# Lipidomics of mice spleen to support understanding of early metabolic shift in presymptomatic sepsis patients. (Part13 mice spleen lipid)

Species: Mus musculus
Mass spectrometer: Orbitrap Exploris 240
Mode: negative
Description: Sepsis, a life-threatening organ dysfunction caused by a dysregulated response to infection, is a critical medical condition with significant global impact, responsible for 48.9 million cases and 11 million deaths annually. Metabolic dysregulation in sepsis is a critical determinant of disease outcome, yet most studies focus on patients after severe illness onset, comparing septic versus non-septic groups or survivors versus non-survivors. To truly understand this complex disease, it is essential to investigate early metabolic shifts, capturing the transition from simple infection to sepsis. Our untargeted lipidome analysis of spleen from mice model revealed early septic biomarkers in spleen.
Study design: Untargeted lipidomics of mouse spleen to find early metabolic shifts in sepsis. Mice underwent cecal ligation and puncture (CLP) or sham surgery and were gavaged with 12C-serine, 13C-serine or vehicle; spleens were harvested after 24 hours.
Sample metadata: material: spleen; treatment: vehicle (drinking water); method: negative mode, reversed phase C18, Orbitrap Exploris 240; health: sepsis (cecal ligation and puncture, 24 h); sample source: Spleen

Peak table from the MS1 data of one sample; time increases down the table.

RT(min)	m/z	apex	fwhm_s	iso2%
7.84	870.479	2.7e5	9	-
7.84	494.106	1.7e5	15	-
7.84	912.074	1.4e5	8	100
7.85	808.508	3.4e5	10	-
7.85	939.160	3.2e5	8	-
7.85	815.175	2.9e5	8	-
7.85	898.187	2.9e5	8	-
7.85	929.132	2.3e5	8	-
7.85	922.074	1.8e5	9	-
7.85	239.949	1.7e5	18	-
7.85	905.154	1.5e5	8	-
7.85	876.497	1.4e5	8	-
7.86	947.181	1.1e6	9	71
7.86	1007.148	5.1e5	9	94
7.86	932.101	3.1e5	8	75
7.86	896.189	2.5e5	9	-
7.86	924.074	2.1e5	8	-
7.86	1038.077	1.8e5	9	84
7.87	817.158	3.8e5	8	-
7.87	818.158	3.6e5	8	37
7.87	814.539	2.7e5	9	-
7.87	931.133	2.7e5	9	-
7.87	956.154	2.2e5	7	72
7.87	964.549	1.4e5	10	-
7.88	567.088	1.3e6	6	33
7.88	521.082	1.0e6	6	29
7.88	803.105	9.7e5	7	66
7.88	940.161	2.5e5	8	49
7.88	1011.130	1.9e5	10	-
7.88	1026.520	1.8e5	14	-
7.88	878.132	1.5e5	7	-
7.88	494.245	1.5e5	22	-
7.88	796.466	1.5e5	9	-
7.89	896.563	6.1e5	11	-
7.89	863.163	4.8e5	7	68
7.89	958.532	3.8e5	10	-
7.89	903.156	1.9e5	8	-
7.90	878.591	1.1e6	10	-
7.90	806.495	8.2e5	10	-
7.90	868.465	5.7e5	9	-
7.90	818.547	2.1e5	12	-
7.90	512.166	2.0e5	14	-
7.90	877.124	1.7e5	14	70
7.90	884.192	1.4e5	6	-
7.91	215.868	2.6e5	15	-
7.91	874.481	2.4e5	9	-
7.91	492.109	1.9e5	13	-
7.91	967.173	1.7e5	13	-
7.92	773.533	4.4e5	10	20
7.92	936.452	2.9e5	10	-
7.92	502.138	2.4e5	15	61
7.93	1004.439	1.4e5	10	-
7.96	764.545	8.1e5	5	-
7.96	968.102	1.5e5	5	-
7.97	1079.112	2.8e5	12	-
7.98	995.196	3.2e5	12	-
7.98	1094.099	2.5e5	15	-
7.98	1102.132	2.5e5	18	-
7.98	1067.062	2.1e5	6	-
7.98	993.202	1.7e5	14	-
7.99	1090.104	5.3e5	14	-
7.99	1039.129	1.9e5	8	-
7.99	1071.064	1.8e5	8	-
7.99	1028.097	1.6e5	15	-
7.99	1048.165	1.6e5	3	-
8.00	1066.124	1.6e5	5	-
8.00	1104.134	1.6e5	10	-
8.01	304.914	8.2e5	65	-
8.01	1071.179	4.0e5	13	84
8.01	1066.212	3.2e5	13	-
8.01	372.901	2.7e5	7	-
8.01	1080.112	2.4e5	12	-
8.02	790.538	6.6e5	8	-
8.02	1091.105	5.2e5	14	-
8.02	730.178	3.3e5	14	-
8.02	1055.097	2.6e5	12	-
8.02	1013.230	2.3e5	6	-
8.02	931.224	1.8e5	8	-
8.02	1012.231	1.7e5	6	-
8.02	933.223	1.6e5	7	-
8.03	389.094	1.0e6	8	-
8.03	836.581	7.8e5	10	16
8.03	995.123	4.9e5	9	-
8.03	1100.133	3.2e5	17	-
8.03	440.888	2.3e5	16	-
8.03	248.900	1.5e5	5	-
8.04	972.221	9.5e5	9	-
8.04	953.129	8.7e5	9	63
8.04	508.122	5.7e5	8	-
8.04	1047.116	4.3e5	10	80
8.04	1070.063	4.0e5	14	-
8.04	985.213	3.9e5	8	100
8.04	1005.152	3.8e5	11	-
8.04	242.944	3.6e5	13	-
8.04	317.072	3.2e5	6	-
8.04	1066.065	2.6e5	8	-
8.04	1069.064	2.5e5	14	-
8.04	1085.129	2.3e5	5	-
8.04	974.218	2.3e5	6	-
8.04	570.846	2.2e5	8	-
8.04	865.162	2.0e5	5	-
8.04	502.859	1.9e5	6	-
8.04	238.312	1.7e5	6	-
8.04	378.918	1.6e5	6	-
8.04	237.806	1.5e5	5	-
8.05	298.046	9.3e5	7	-
8.05	1036.089	6.7e5	13	-
8.05	976.233	5.2e5	7	-
8.05	1064.122	2.6e5	12	-
8.05	1034.156	2.3e5	11	89
8.05	655.159	2.2e5	9	-
8.05	1067.124	1.9e5	10	-
8.05	1089.185	1.8e5	9	-
8.06	741.160	9.8e5	6	-
8.06	299.044	6.3e5	6	-
8.06	201.071	3.6e5	10	-
8.06	288.936	3.0e5	19	-
8.06	390.095	2.9e5	6	-
8.06	997.192	2.2e5	8	-
8.06	237.812	2.2e5	7	-
8.06	988.150	2.1e5	5	-
8.06	1119.138	2.0e5	7	-
8.06	1081.111	1.9e5	11	-
8.06	238.062	1.8e5	6	-
8.07	203.087	1.3e6	13	-
8.07	579.070	1.2e6	7	36
8.07	669.119	9.9e5	7	41
8.07	203.074	7.1e5	6	-
8.07	1063.230	5.2e5	10	103
8.07	996.124	4.6e5	10	79
8.07	509.119	4.2e5	7	-
8.07	729.177	4.1e5	10	-
8.07	973.220	4.0e5	10	-
8.07	1006.153	3.4e5	11	-
8.07	787.164	2.7e5	5	-
8.07	1038.130	1.8e5	15	-
8.07	434.872	1.6e5	10	-
8.08	1068.065	4.2e5	12	-
8.10	1026.196	1.1e6	14	-
8.10	1076.110	3.1e5	11	88
8.10	867.185	2.9e5	5	-
8.10	1056.100	2.4e5	9	-
8.10	731.176	2.4e5	9	-
8.10	937.182	1.8e5	9	-
8.10	938.183	1.7e5	6	-
8.10	1075.108	1.7e5	12	-
8.11	939.179	2.0e5	4	-
8.12	832.510	6.8e5	11	-
8.12	1092.103	5.3e5	15	-
8.12	655.088	2.7e5	8	-
8.12	840.573	2.0e5	3	-
8.12	963.473	1.7e5	5	-
8.13	887.565	1.0e6	8	22
8.13	653.087	7.0e5	9	-
8.13	894.481	5.5e5	8	-
8.13	1101.132	3.3e5	18	-
8.13	822.481	2.1e5	5	-
8.14	750.133	5.1e5	9	-
8.14	811.126	2.9e5	8	-
8.14	878.216	2.3e5	10	-
8.15	671.099	5.5e5	8	-
8.15	962.469	2.6e5	8	-
8.15	900.497	2.4e5	12	-
8.15	834.518	1.8e5	4	-
8.16	838.186	8.6e5	10	-
8.16	892.172	5.7e5	10	-
8.16	865.592	5.5e5	9	-
8.16	744.052	4.9e5	9	-
8.16	901.179	4.4e5	9	-
8.16	862.184	2.8e5	10	-
8.16	787.576	2.3e5	8	-
8.16	1103.132	1.9e5	16	-
8.16	1039.127	1.9e5	8	-
8.16	239.052	1.5e5	3	-
8.17	744.227	5.1e5	9	-
8.17	927.562	2.7e5	8	-
8.17	813.126	2.4e5	7	-
8.17	921.085	1.8e5	8	-
8.18	859.184	5.7e5	10	93
8.18	744.210	4.4e5	8	-
8.18	930.113	3.4e5	6	-
8.18	673.097	2.8e5	6	-
8.18	970.082	1.8e5	5	-
8.18	995.547	1.7e5	9	-
8.19	862.597	8.8e5	10	-
8.19	654.088	5.1e5	8	-
8.19	796.598	4.5e5	8	-
8.19	918.206	2.0e5	10	-
8.19	919.207	2.0e5	7	-
8.20	960.051	4.3e5	7	64
8.20	959.058	3.1e5	9	-
8.20	968.088	2.7e5	8	-
8.20	877.157	2.3e5	7	-
8.20	920.082	2.1e5	6	-
8.20	902.179	2.0e5	6	-
8.20	840.181	1.5e5	6	-
8.21	854.591	1.1e6	9	-
8.21	958.057	2.9e5	8	-
8.21	982.089	2.9e5	7	-
8.23	790.558	4.2e5	8	-
